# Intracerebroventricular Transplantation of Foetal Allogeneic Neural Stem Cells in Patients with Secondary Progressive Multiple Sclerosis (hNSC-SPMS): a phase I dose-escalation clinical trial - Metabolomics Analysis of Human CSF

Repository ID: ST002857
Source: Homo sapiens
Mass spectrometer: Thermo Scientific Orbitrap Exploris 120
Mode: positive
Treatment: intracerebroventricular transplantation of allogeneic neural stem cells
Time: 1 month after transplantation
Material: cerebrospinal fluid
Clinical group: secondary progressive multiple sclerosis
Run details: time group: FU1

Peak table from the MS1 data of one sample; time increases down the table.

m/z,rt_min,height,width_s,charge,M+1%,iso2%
821.5885,2.56,6.7e4,4,2,81,-
810.0918,2.56,6.7e4,5,-,-,-
149.9974,2.56,6.7e4,6,-,-,-
363.2507,2.56,6.1e4,1,-,-,-
877.5743,2.56,6.1e4,6,-,-,-
857.2068,2.56,4.8e4,2,-,-,-
808.0766,2.56,1.5e5,6,-,-,-
850.2515,2.56,1.4e5,3,-,-,-
851.2520,2.56,1.3e5,3,1,49,-
711.1286,2.56,1.3e5,2,-,-,-
637.1089,2.56,9.7e4,1,1,51,-
560.1320,2.56,8.4e4,6,-,-,-
375.2506,2.56,8.3e4,1,-,-,-
133.9600,2.56,5.5e4,6,-,-,-
746.6065,2.56,5.1e4,6,-,-,-
731.6068,2.57,9.3e4,2,-,-,-
813.6844,2.57,8.4e4,1,-,-,-
734.5697,2.57,5.4e4,6,-,-,-
284.3312,2.57,1.3e5,8,-,-,-
415.3031,2.57,2.3e5,1,-,-,-
470.0901,2.58,5.2e5,1,1,23,-
150.0444,2.58,4.6e5,2,-,-,-
300.0610,2.58,4.1e5,2,-,-,-
856.5832,2.58,3.1e5,4,-,-,-
829.5561,2.58,3.0e5,2,-,-,-
174.0402,2.58,2.7e5,2,-,-,-
225.0429,2.58,2.6e5,2,-,-,-
754.5362,2.58,2.6e5,3,1,66,-
249.0585,2.58,2.3e5,2,-,-,-
816.5886,2.58,2.3e5,3,1,36,-
242.0738,2.58,2.2e5,1,-,-,-
778.5367,2.58,2.0e5,4,-,-,-
338.1091,2.58,1.9e5,2,-,-,-
375.0951,2.58,1.9e5,2,-,-,-
517.0505,2.58,1.8e5,1,-,-,-
790.5728,2.58,1.7e5,4,-,-,-
382.0444,2.58,1.5e5,1,-,-,-
207.0867,2.58,1.4e5,2,-,-,-
324.0747,2.58,1.1e5,2,-,-,-
79.0291,2.58,1.0e5,2,-,-,-
192.0506,2.58,8.4e4,2,-,-,-
770.6055,2.58,8.3e4,4,-,-,-
73.0465,2.58,5.4e5,2,-,-,-
833.5873,2.58,5.0e5,3,-,-,-
177.0398,2.58,4.6e5,2,-,-,-
508.1891,2.58,4.1e5,2,1,38,-
264.0902,2.58,3.8e5,2,-,-,-
207.0331,2.58,3.7e5,2,-,-,-
327.2508,2.58,3.0e5,1,-,-,-
191.0709,2.58,2.7e5,2,-,-,-
788.5570,2.58,2.4e5,2,1,38,-
147.0642,2.58,2.4e5,1,-,-,-
323.0770,2.58,2.1e5,2,-,-,-
359.0285,2.58,1.5e5,2,-,-,-
147.0664,2.58,1.4e5,2,-,-,-
757.5567,2.58,1.3e5,2,-,-,-
270.9777,2.58,1.2e5,3,-,-,-
818.6035,2.58,1.1e5,4,-,-,-
266.9999,2.58,1.1e5,1,-,-,-
818.0616,2.59,1.6e5,3,-,-,-
207.0287,2.59,1.2e5,2,-,-,-
169.0347,2.59,1.2e5,1,-,-,-
814.5722,2.59,1.1e5,2,-,-,-
742.5749,2.59,9.3e4,3,-,-,-
149.9975,2.59,7.3e4,5,-,-,-
792.5520,2.59,2.5e5,4,-,-,-
140.0683,2.59,1.5e5,2,-,-,-
637.1093,2.60,7.0e5,1,-,-,-
852.2306,2.60,5.7e5,2,1,78,70
303.2532,2.60,4.7e5,1,-,-,-
729.5912,2.60,2.0e5,10,-,-,-
933.2041,2.60,1.5e5,3,-,-,-
413.0907,2.60,1.3e5,3,-,-,-
635.1490,2.60,1.1e5,1,-,-,-
75.0998,2.60,1.1e5,3,-,-,-
781.1879,2.60,1.0e5,2,-,-,-
69.0447,2.60,1.5e5,1,-,-,-
932.2051,2.60,1.5e5,3,-,-,-
367.3763,2.60,8.6e4,4,-,-,-
688.5209,2.60,7.2e4,2,-,-,-
270.2792,2.61,4.4e5,1,1,17,-
340.3575,2.61,1.9e5,4,-,-,-
561.1110,2.61,1.7e5,2,-,-,-
926.2491,2.61,1.3e5,2,-,-,-
836.6126,2.61,8.9e4,8,-,-,-
711.1663,2.61,7.5e4,4,-,-,-
524.6047,2.61,4.8e4,8,-,-,-
110.0202,2.61,5.6e5,12,-,-,-
709.1673,2.61,5.0e5,5,-,-,-
704.2115,2.61,4.5e5,5,-,-,-
147.9773,2.61,3.5e5,5,-,-,-
545.0799,2.61,1.6e5,1,-,-,-
649.4506,2.61,1.5e5,2,1,51,-
556.1557,2.61,1.4e5,2,-,-,-
540.1243,2.61,1.2e5,2,-,-,-
131.9619,2.61,1.1e5,4,-,-,-
161.9975,2.61,1.1e5,4,-,-,-
785.0845,2.61,7.6e4,2,-,-,-
835.1240,2.61,6.7e4,5,-,-,-
489.1154,2.61,6.4e4,2,-,-,-
523.0972,2.61,6.2e4,2,-,-,-
807.6358,2.61,5.5e4,2,-,-,-
447.1003,2.62,1.8e5,1,-,-,-
644.4948,2.62,1.7e5,2,1,46,-
521.1184,2.62,1.6e5,1,1,50,-
679.4186,2.62,1.2e5,1,-,-,-
613.1478,2.62,6.5e5,1,1,60,36
708.1701,2.62,6.5e5,6,-,-,-
600.4686,2.62,3.8e5,2,1,31,-
711.1281,2.62,3.5e5,1,1,60,-
366.3731,2.62,2.9e5,4,-,-,-
373.0808,2.62,2.2e5,1,-,-,-
783.1673,2.62,1.9e5,2,1,70,36
778.2117,2.62,1.8e5,2,1,39,27
706.1730,2.62,1.7e5,1,-,-,-
225.0429,2.62,1.4e5,1,-,-,-
538.1815,2.62,1.3e5,2,-,-,-
572.1507,2.62,1.0e5,2,-,-,-
928.2487,2.62,7.3e4,3,1,85,-
390.1118,2.62,7.2e4,4,-,-,-
113.9638,2.62,5.0e4,9,-,-,-
133.9600,2.63,7.8e4,4,-,-,-
352.7928,2.63,6.3e4,6,-,-,-
556.4423,2.63,5.9e5,2,1,31,-
605.4241,2.63,2.8e5,2,1,44,-
423.3084,2.63,9.8e4,2,-,-,-
561.1284,2.63,9.4e4,3,-,-,-
706.2097,2.63,7.3e4,5,-,-,-
537.1501,2.63,5.3e4,2,-,-,-
113.0711,2.64,6.1e5,1,-,-,-
124.0870,2.64,5.5e5,1,-,-,-
561.3976,2.64,4.9e5,2,1,27,-
700.3144,2.64,3.0e5,1,-,-,-
632.1538,2.64,1.9e5,1,-,-,-
637.1094,2.64,1.6e5,1,1,59,-
667.1774,2.64,1.4e5,3,1,42,-
122.9697,2.64,1.1e5,5,-,-,-
763.5943,2.64,8.8e4,1,-,-,-
763.1813,2.64,8.4e4,5,-,-,-
767.1364,2.64,6.6e4,4,-,-,-
747.1526,2.64,5.7e4,4,-,-,-
656.2265,2.64,5.4e4,3,-,-,-
148.9870,2.64,4.8e4,4,-,-,-
145.9792,2.64,6.6e5,12,-,-,-
727.2759,2.64,1.5e5,1,-,-,-
100.1122,2.64,6.7e4,5,-,-,-
745.1546,2.65,1.0e5,5,1,59,-
764.1787,2.65,6.8e4,4,-,-,-
512.4160,2.66,7.9e5,2,1,27,-
517.3714,2.66,7.4e5,2,1,32,-
613.1479,2.66,5.1e5,1,1,52,34
912.1975,2.66,1.6e5,4,1,88,77
658.2059,2.66,1.5e5,1,1,44,-
762.1806,2.66,1.3e5,4,-,-,-
657.1118,2.66,9.2e4,1,-,-,-
651.1040,2.66,7.9e4,1,1,54,-
144.9556,2.66,6.2e4,3,-,-,-
836.1241,2.66,5.3e4,2,-,-,-
621.0778,2.66,8.6e4,3,-,-,-
144.9615,2.66,6.5e4,2,-,-,-
104.9590,2.66,5.3e4,4,-,-,-
784.0778,2.66,1.9e5,6,-,-,-
820.5820,2.66,1.7e5,4,-,-,-
174.1277,2.66,1.6e5,12,-,-,-
363.3106,2.66,1.1e5,2,-,-,-
817.5590,2.66,9.0e4,5,-,-,-
304.3000,2.66,6.6e4,9,-,-,-
82.0481,2.66,6.6e4,11,-,-,-
807.6357,2.66,6.1e4,3,-,-,-
380.3372,2.67,3.7e5,2,-,-,-
713.1074,2.67,2.6e5,1,1,58,35
785.6535,2.67,7.5e4,7,-,-,-
840.5595,2.67,7.1e4,5,-,-,-
856.2292,2.67,6.2e4,2,-,-,-
113.0711,2.67,6.0e5,1,-,-,-
424.3635,2.67,5.9e5,2,1,27,-
794.5676,2.67,5.6e5,4,-,-,-
124.0871,2.67,5.0e5,1,-,-,-
782.0613,2.67,4.3e5,5,1,50,-
793.0536,2.67,2.9e5,5,2,132,-
770.5684,2.67,2.5e5,5,2,83,-
806.0613,2.67,2.4e5,2,-,-,-
427.3033,2.67,2.0e5,1,1,25,-
708.1515,2.67,2.0e5,1,1,72,-
553.2566,2.67,1.8e5,1,1,35,-
548.3011,2.67,1.8e5,1,-,-,-
87.0918,2.67,1.5e5,2,-,-,-
531.2745,2.67,1.2e5,1,-,-,-
271.2268,2.67,1.1e5,8,-,-,-
540.1244,2.67,8.8e4,1,1,45,-
730.5942,2.67,8.5e4,2,-,-,-
810.0918,2.67,7.9e4,5,-,-,-
361.2221,2.67,6.1e4,13,-,-,-
833.0840,2.67,6.1e4,5,-,-,-
798.0914,2.67,6.0e4,5,-,-,-
815.5523,2.67,6.0e4,4,2,84,-
430.3221,2.68,4.6e5,2,1,12,-
545.0796,2.68,2.2e5,1,1,42,-
818.5675,2.68,2.0e5,5,2,82,-
690.1415,2.68,1.5e5,1,1,52,-
763.0846,2.68,1.3e5,1,-,-,-
655.1041,2.68,1.1e5,1,-,-,-
821.5883,2.68,1.0e5,4,1,46,-
831.0694,2.68,6.3e4,2,-,-,-
743.5779,2.68,6.2e4,4,-,-,-
141.9587,2.68,5.2e4,7,-,-,-
153.1386,2.68,4.9e4,3,-,-,-
769.0539,2.68,4.9e4,5,-,-,-
105.0425,2.68,4.7e4,4,-,-,-
732.5545,2.68,3.6e5,17,-,-,-
789.6205,2.68,1.2e5,4,1,31,-
360.3626,2.68,1.0e5,5,-,-,-
900.5704,2.68,9.6e4,5,-,-,-
779.5417,2.68,9.1e4,4,-,-,-
381.3406,2.68,8.9e4,2,-,-,-
561.1112,2.68,7.8e4,1,-,-,-
746.6065,2.68,7.4e4,11,-,-,-
745.5943,2.68,6.8e4,4,-,-,-
918.5411,2.68,5.2e4,3,-,-,-
158.9641,2.69,7.2e5,2,-,-,-
322.0778,2.69,5.1e5,1,-,-,-
135.0030,2.69,4.4e5,1,-,-,-
281.0511,2.69,4.3e5,2,-,-,-
171.9430,2.69,3.6e5,1,-,-,-
316.0919,2.69,2.7e5,1,-,-,-
300.0610,2.69,2.6e5,1,-,-,-
317.0900,2.69,2.4e5,1,-,-,-
301.0585,2.69,2.1e5,1,-,-,-
173.9412,2.69,2.0e5,1,-,-,-
338.1268,2.69,1.9e5,1,-,-,-
337.1287,2.69,1.8e5,1,-,-,-
427.2457,2.69,1.0e5,1,-,-,-
323.0771,2.69,9.7e4,2,-,-,-
264.0903,2.69,7.6e4,2,-,-,-
338.1092,2.69,7.4e4,1,-,-,-
324.0748,2.69,5.6e4,3,-,-,-
335.0958,2.69,5.4e4,3,-,-,-
115.0731,2.69,5.0e4,1,-,-,-
789.5604,2.69,4.9e4,6,-,-,-
314.1128,2.69,1.1e5,1,-,-,-
282.0508,2.69,8.3e4,1,-,-,-
896.5431,2.69,6.3e4,4,-,-,-
767.5428,2.69,5.7e4,3,2,96,-
768.1186,2.69,5.1e4,1,-,-,-
835.6668,2.69,5.1e4,3,-,-,-
791.5758,2.69,4.8e4,4,-,-,-
807.0691,2.70,3.6e5,5,-,-,-
341.2664,2.70,3.5e5,2,1,25,-
781.0535,2.70,3.3e5,2,-,-,-
794.0613,2.70,2.9e5,6,-,-,-
769.5608,2.70,2.4e5,4,2,79,-
820.0770,2.70,1.9e5,4,1,68,-
809.0845,2.70,1.7e5,4,-,-,-
768.5532,2.70,1.1e5,5,-,-,-
898.5554,2.70,1.1e5,5,-,-,-
785.0851,2.70,9.1e4,4,-,-,-
767.0695,2.70,8.3e4,7,-,-,-
805.0538,2.70,8.1e4,4,-,-,-
854.5686,2.70,7.4e4,7,-,-,-
765.5588,2.70,7.2e4,3,-,-,-
799.0716,2.70,6.2e4,2,2,68,-
858.5972,2.70,4.8e4,6,-,-,-
819.6080,2.70,4.8e4,4,-,-,-
575.1266,2.70,7.2e5,1,1,40,25
570.1713,2.70,6.3e5,1,1,41,-
795.0692,2.70,4.8e5,4,2,93,-
343.2858,2.70,3.8e5,11,-,-,-
468.3897,2.70,2.4e5,1,-,-,-
521.1186,2.70,1.8e5,1,-,-,-
753.0544,2.70,1.2e5,5,2,105,-
373.0807,2.70,8.0e4,1,-,-,-
857.1855,2.70,7.4e5,2,1,84,75
635.1300,2.70,3.5e5,3,-,-,-
505.0871,2.70,2.4e5,2,1,25,-
399.3082,2.70,7.0e4,4,-,-,-
814.6878,2.70,6.3e4,7,-,-,-
88.1122,2.70,5.4e4,4,-,-,-
817.1931,2.71,2.6e5,4,1,83,69
171.1491,2.71,1.1e5,11,-,-,-
213.1418,2.71,9.1e4,10,-,-,-
630.1928,2.71,6.9e4,6,-,-,-
881.2613,2.71,6.5e4,3,1,78,-
880.2613,2.71,6.0e4,4,-,-,-
425.1096,2.71,6.2e5,1,1,21,-
403.1275,2.71,2.5e5,1,-,-,-
430.3221,2.71,1.7e5,1,-,-,-
655.1043,2.71,1.3e5,1,1,58,-
352.2911,2.71,1.1e5,5,-,-,-
385.2925,2.72,5.8e5,2,1,27,-
149.9974,2.72,6.5e4,6,-,-,-
131.9619,2.72,9.4e4,5,-,-,-
656.2268,2.72,6.1e4,4,-,-,-
144.9574,2.72,5.3e4,1,-,-,-
145.0025,2.72,5.2e4,5,-,-,-
80.0495,2.73,4.5e5,5,-,-,-
861.1805,2.73,1.4e5,4,1,57,-
820.1912,2.73,8.0e4,4,1,77,-
141.1023,2.73,6.0e4,9,-,-,-
145.0267,2.73,4.8e4,4,-,-,-
341.2663,2.73,6.2e5,1,1,24,-
343.7875,2.73,1.8e5,10,-,-,-
841.1581,2.73,1.0e5,4,-,-,-
387.3106,2.73,9.8e4,1,-,-,-
319.2844,2.73,8.0e4,2,-,-,-
635.1481,2.73,7.3e4,7,-,-,-
355.2821,2.73,7.2e4,5,-,-,-
848.1121,2.73,6.7e4,2,-,-,-
783.1879,2.73,6.0e4,3,-,-,-
336.3109,2.74,1.6e5,1,-,-,-
767.0692,2.74,6.3e4,3,-,-,-
144.9545,2.74,4.7e4,4,-,-,-
842.1566,2.74,1.0e5,3,1,59,-
356.2936,2.74,5.9e4,7,-,-,-
845.1133,2.75,2.0e5,3,1,60,55
840.1583,2.75,1.9e5,3,-,-,-
150.1277,2.75,9.8e4,15,-,-,-
874.1800,2.75,6.6e4,4,-,-,-
780.1910,2.75,1.0e5,2,-,-,-
357.3013,2.75,5.0e4,9,-,-,-
247.1666,2.75,3.1e5,11,1,15,-
785.1470,2.75,1.3e5,2,-,-,-
786.1472,2.75,1.1e5,2,1,67,-
313.2738,2.75,5.2e4,3,-,-,-
144.9589,2.75,4.7e4,2,-,-,-
297.2400,2.76,2.0e5,2,-,-,-
818.2137,2.76,3.8e5,5,1,47,-
878.2849,2.76,3.5e5,3,1,72,69
876.2674,2.76,1.9e5,4,-,-,-
871.1812,2.76,1.8e5,4,1,76,58
877.2676,2.76,1.8e5,4,-,-,-
87.0917,2.76,1.4e5,1,-,-,-
658.5107,2.76,1.1e5,3,-,-,-
796.6208,2.76,1.0e5,11,-,-,-
217.1047,2.76,8.7e4,4,-,-,-
663.4660,2.76,8.3e4,3,-,-,-
616.1223,2.76,8.3e4,4,-,-,-
352.7928,2.76,7.5e4,2,-,-,-
552.6357,2.76,6.5e4,10,-,-,-
503.1076,2.76,5.3e4,2,-,-,-
427.2205,2.76,5.3e4,10,-,-,-
771.6099,2.76,5.2e4,11,-,-,-
877.1888,2.77,3.4e5,4,-,-,-
102.1279,2.77,2.8e5,13,-,-,-
614.4841,2.77,2.3e5,2,1,35,-
723.1838,2.77,1.2e5,2,-,-,-
769.5938,2.77,1.2e5,6,-,-,-
312.3262,2.77,9.0e4,2,-,-,-
711.1661,2.77,7.3e4,2,-,-,-
390.1117,2.77,5.1e4,6,-,-,-
716.2298,2.77,4.3e5,2,1,66,43
708.1698,2.77,4.1e5,3,-,-,-
308.0257,2.77,1.0e5,3,-,-,-
133.9600,2.77,7.1e4,5,-,-,-
924.1966,2.77,5.8e4,3,-,-,-
104.9589,2.77,5.3e4,6,-,-,-
570.4578,2.78,3.6e5,1,1,33,-
593.1581,2.78,2.0e5,4,1,49,33
629.0982,2.78,8.1e4,1,-,-,-
840.1809,2.78,7.9e4,2,-,-,-
577.1264,2.78,5.0e4,4,-,-,-
299.2581,2.78,4.8e4,4,-,-,-
122.0966,2.78,4.7e4,13,-,-,-
878.1894,2.78,2.1e5,5,1,86,-
469.3137,2.78,1.6e5,1,-,-,-
667.1770,2.78,1.2e5,3,1,63,-
813.6846,2.78,8.4e4,15,-,-,-
82.0526,2.78,5.4e4,3,-,-,-
745.5946,2.78,4.8e4,4,-,-,-
811.6051,2.79,5.8e5,14,-,-,-
540.1243,2.79,5.8e5,1,1,31,32
523.0976,2.79,3.7e5,1,1,40,26
404.2361,2.79,2.4e5,16,-,-,-
733.5580,2.79,1.7e5,10,-,-,-
795.6095,2.79,1.5e5,5,-,-,-
705.5811,2.79,1.3e5,9,-,-,-
742.5754,2.79,9.7e4,6,-,-,-
373.0806,2.79,7.2e4,4,-,-,-
735.5728,2.79,4.9e4,2,-,-,-
766.5742,2.79,2.9e5,3,1,57,-
619.4396,2.79,2.7e5,3,1,51,-
790.5729,2.79,2.6e5,2,1,58,-
778.5363,2.79,2.3e5,2,1,41,-
898.5554,2.79,2.1e5,2,1,42,-
751.5726,2.79,1.8e5,2,1,45,-
792.5897,2.79,1.7e5,4,1,54,-
836.6128,2.79,9.8e4,4,1,62,-
382.0445,2.79,9.7e4,4,-,-,-
732.6102,2.79,6.7e4,9,-,-,-
923.1940,2.79,6.4e4,5,-,-,-
757.6228,2.79,5.9e4,5,-,-,-
566.8890,2.79,5.1e4,2,-,-,-
401.0755,2.79,6.8e5,2,1,17,12
429.0888,2.79,6.5e5,2,1,22,19
124.0870,2.79,6.4e5,1,-,-,-
754.5361,2.79,6.0e5,2,1,41,-
113.0711,2.79,5.5e5,1,-,-,-
575.4133,2.79,5.2e5,2,1,31,-
135.0029,2.79,5.1e5,1,-,-,-
415.0369,2.79,5.0e5,2,1,37,21
391.0912,2.79,5.0e5,2,1,21,16
